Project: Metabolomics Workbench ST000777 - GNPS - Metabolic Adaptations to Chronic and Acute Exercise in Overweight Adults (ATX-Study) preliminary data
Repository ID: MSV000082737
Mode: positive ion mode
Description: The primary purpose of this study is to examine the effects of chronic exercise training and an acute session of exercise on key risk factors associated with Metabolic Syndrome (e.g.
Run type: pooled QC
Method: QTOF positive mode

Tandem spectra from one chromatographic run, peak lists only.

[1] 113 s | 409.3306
151.0734 537; 165.0918 843
177.0917 1164; 191.1077 453
265.1714 623; 293.2107 749
303.2305 762; 307.2303 1342
391.3173 757; 409.3312 10000

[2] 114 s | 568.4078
104.1077 213; 184.0736 1365
492.3463 638; 510.3551 10000
568.4109 1160

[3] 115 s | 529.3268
104.1065 986; 162.9450 129
309.2027 238; 492.2697 1801
492.3449 600; 499.7939 1965
529.3267 10000

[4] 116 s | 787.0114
327.2977 201; 473.2594 1978
532.3368 10000; 533.3291 769
787.0089 3884

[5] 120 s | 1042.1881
104.1078 242; 473.2640 3579
474.2673 221; 532.3369 10000
533.3406 1259; 1042.1852 3097

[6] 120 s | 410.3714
59.0622 2529; 88.1128 386
149.0203 251; 166.0954 530
195.1275 1149; 295.2093 1060
375.2458 1195; 393.2678 1224
410.3773 10000

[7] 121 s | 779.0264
457.3033 1355; 473.2692 2788
516.3671 4124; 532.3358 10000
533.3223 732; 617.1729 1288
617.2072 286; 779.0194 7275

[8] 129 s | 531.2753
119.0854 1849; 243.1041 358
263.1297 280; 275.2769 286
295.1874 296; 397.1811 344
397.2036 687; 402.7772 461
473.2740 1562; 531.2747 10000

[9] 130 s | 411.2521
308.1471 1346; 308.1607 449
310.1669 10000; 411.2509 5186

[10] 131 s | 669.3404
551.4236 783; 557.1469 662
609.4613 323; 616.1733 8154
639.1506 378; 651.3889 191
652.1434 717; 669.3381 10000

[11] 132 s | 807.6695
295.1925 3706; 551.4331 10000
627.3412 1469; 649.4004 4147
687.3485 3796; 687.3683 3125
747.3865 8482; 747.4941 3311
748.4897 1294; 807.6716 6856

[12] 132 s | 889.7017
573.4075 829; 633.2745 340
633.2978 229; 633.4274 1740
651.4313 207; 829.6440 10000
847.6400 411; 847.6730 311

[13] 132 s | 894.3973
498.1524 181; 521.1407 613
594.1682 1329; 638.1548 8608
656.1630 399; 894.3961 10000

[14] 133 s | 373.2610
283.2597 1658; 284.2701 1660
295.1888 10000; 314.9285 1311
355.2223 3711

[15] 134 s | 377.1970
195.1306 156; 256.9635 2236
278.9010 373; 295.1851 192
304.9060 1072; 317.0209 596
322.9153 602; 377.1966 10000

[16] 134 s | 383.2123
104.9889 772; 295.1924 1944
301.2128 10000

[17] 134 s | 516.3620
104.1100 590; 133.0838 400
161.0190 440; 277.2158 963
295.1918 795; 396.2864 690
456.1514 1111; 457.2752 1677
457.2986 2224; 516.3560 10000

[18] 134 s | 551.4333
295.1954 10000; 431.1339 1062
551.4304 6738

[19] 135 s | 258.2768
58.0761 1354; 173.1325 2338
198.0683 10000; 241.1517 5519

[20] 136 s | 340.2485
157.0992 273; 211.0959 2534
340.2527 10000

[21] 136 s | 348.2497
98.9843 3389; 174.9927 999
176.9919 904; 210.9452 219
252.9935 1681; 253.0092 961
254.9955 482; 331.0045 7100
348.2493 10000

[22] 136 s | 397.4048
84.0822 583; 85.0859 459
124.1209 308; 160.9893 280
296.1980 1630; 315.1595 441
315.1809 294; 331.2643 402
380.3741 862; 397.4058 10000

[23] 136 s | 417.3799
133.0845 1219; 295.1912 6806
296.1998 10000; 297.1861 4554
297.2010 9821; 335.1274 8705
357.2266 6487; 357.2715 4494

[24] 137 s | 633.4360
453.1914 385; 498.1466 2397
511.1468 382; 555.1455 711
556.1547 797; 557.1555 427
571.1777 2235; 573.4200 10000
615.1667 1257; 616.1818 8989

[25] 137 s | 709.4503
453.1869 1244; 589.1145 405
649.4055 10000; 649.4488 1418
651.4133 213

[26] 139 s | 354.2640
88.1111 1448; 88.1180 643
180.9782 461; 294.1476 588
319.2233 3674; 354.2691 10000

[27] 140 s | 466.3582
100.1092 9899; 283.9425 10000
421.1863 4062; 431.3548 8218

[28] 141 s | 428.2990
73.0315 320; 88.1087 1528
88.1149 351; 100.1171 187
102.1262 1498; 121.0588 617
271.1439 1538; 307.9020 328
428.3034 10000

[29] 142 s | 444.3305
165.0915 457; 217.9599 350
315.1803 4963; 427.3035 5044
427.3171 1716; 444.3266 10000

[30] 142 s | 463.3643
88.1155 1055; 341.0155 3114
403.2011 5080; 403.2155 10000
403.2389 1129; 430.0866 5831

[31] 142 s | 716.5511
89.0640 617; 133.0870 431
544.1425 872; 616.1603 695
616.2094 696; 617.1765 8740
654.1115 478; 699.5397 1482
716.5450 10000

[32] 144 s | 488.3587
57.0714 104; 107.9638 285
359.2057 520; 403.2002 275
471.3210 595; 488.3625 10000

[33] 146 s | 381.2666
172.9452 325; 172.9837 325
214.9912 242; 260.9331 400
260.9521 2227; 321.2113 10000

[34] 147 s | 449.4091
376.3281 453; 449.4057 10000

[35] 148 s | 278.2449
97.9877 238; 98.9730 957
98.9788 3811; 158.0129 10000
218.0747 1066; 218.0861 2131
278.2450 5903

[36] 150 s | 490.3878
83.0821 402; 88.1152 620
100.1107 2057; 129.0618 250
473.3445 1438; 490.3852 10000

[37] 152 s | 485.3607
172.9767 10000; 172.9930 3911
215.0198 4363; 299.0029 6856
302.9624 6904; 327.2060 5380
427.1746 6150

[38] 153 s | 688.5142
133.0900 388; 177.1115 597
503.3110 754; 688.5198 10000

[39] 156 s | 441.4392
59.0624 349; 88.1146 3508
321.0166 814; 321.2118 10000
381.2422 2957

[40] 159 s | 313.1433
65.0411 845; 91.0538 10000
91.0806 333; 149.0219 6114
183.0949 1575; 205.0815 2334
268.1434 572

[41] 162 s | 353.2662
127.0899 2286; 270.1419 10000

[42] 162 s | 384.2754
57.0722 294; 88.1155 366
123.1189 324; 157.9047 1061
217.9641 959; 217.9807 432
227.1188 685; 255.1234 4021
288.9411 331; 384.2704 10000

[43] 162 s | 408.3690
107.0742 381; 113.1328 392
133.0860 425; 149.0211 2325
195.1308 515; 325.1819 499
391.2784 1581; 391.3402 10000
391.3613 729; 408.3633 6738

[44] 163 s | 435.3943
296.2551 293; 352.1786 319
352.1918 2235; 353.2639 1599
362.2955 972; 362.3106 1836
435.3936 10000

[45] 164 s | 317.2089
196.9190 2489; 256.8738 569
256.9630 10000; 274.9817 883
298.9542 1227; 317.2059 8530

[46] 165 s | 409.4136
58.0631 863; 149.0237 2859
217.0616 607; 226.9609 814
267.1357 673; 326.1614 744
391.3545 611; 392.2793 2090
392.3426 4333; 409.4183 10000

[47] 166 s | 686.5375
89.0620 164; 133.0852 225
177.1075 188; 299.2919 162
309.1874 131; 459.2720 280
669.2855 179; 669.3164 1070
669.5179 1339; 686.5419 10000

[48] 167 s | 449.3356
59.0621 1747; 222.9304 1528
238.9503 4216; 449.3375 10000

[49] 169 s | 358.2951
88.1157 439; 152.0576 513
167.0788 269; 175.0138 275
229.0462 630; 256.9656 750
296.9477 538; 298.2668 3799
341.0957 9028; 358.2959 10000

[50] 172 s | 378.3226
123.1190 1291; 182.0978 2552
196.9435 3742; 214.9552 1706
256.9639 8664; 257.9709 9188
279.0879 3970; 318.0217 1556
334.1940 2394; 378.3206 10000

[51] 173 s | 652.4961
89.0622 144; 309.2750 6064
353.2990 537; 635.4696 1801
635.4865 817; 652.4984 10000

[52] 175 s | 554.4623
207.0322 660; 223.0629 1329
266.9993 1143; 281.0527 1335
327.1985 393; 355.0723 3015
371.0986 4048; 537.1501 667
537.4363 3064; 554.4640 10000

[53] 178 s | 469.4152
88.1143 8057; 133.0874 1085
283.1676 2374; 409.2096 3806
451.2965 1998; 452.3705 10000

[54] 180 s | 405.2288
238.9100 671; 256.9664 348
301.0405 565; 405.2339 10000

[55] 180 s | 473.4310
59.0633 1760; 88.1133 10000
210.1227 1107; 315.1759 1831
315.1825 1355; 316.1872 4483
413.2051 3260; 413.2650 1708
413.2759 1863; 428.3040 1027

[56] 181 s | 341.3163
59.0622 3430; 59.0695 1133
91.0558 563; 152.0630 3090
165.0775 379; 212.0978 1717
228.0821 891; 265.0695 1440
282.1453 495; 323.2311 10000

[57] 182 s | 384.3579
59.0668 701; 95.0888 468
102.1265 748; 121.0638 686
165.0980 925; 227.1316 2025
255.1221 3296; 323.2266 1381
324.2323 10000; 384.3617 1976

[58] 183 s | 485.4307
55.0554 294; 100.1148 2690
323.2305 2534; 324.2315 5635
398.2041 528; 425.1701 818
425.2805 1364; 425.3244 1364
468.3707 286; 485.4313 10000

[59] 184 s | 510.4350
104.1063 658; 124.9953 1201
184.0720 9500; 327.2742 2255
367.2789 1152; 406.2708 1820
450.2345 821; 492.3495 1430
493.4032 6204; 510.4355 10000

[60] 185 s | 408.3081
149.0221 8677; 221.1751 3171
250.1779 6929; 266.1720 3098
279.1515 907; 362.2913 1377
367.2756 1387; 391.2785 6748
391.3360 1790; 408.3052 10000
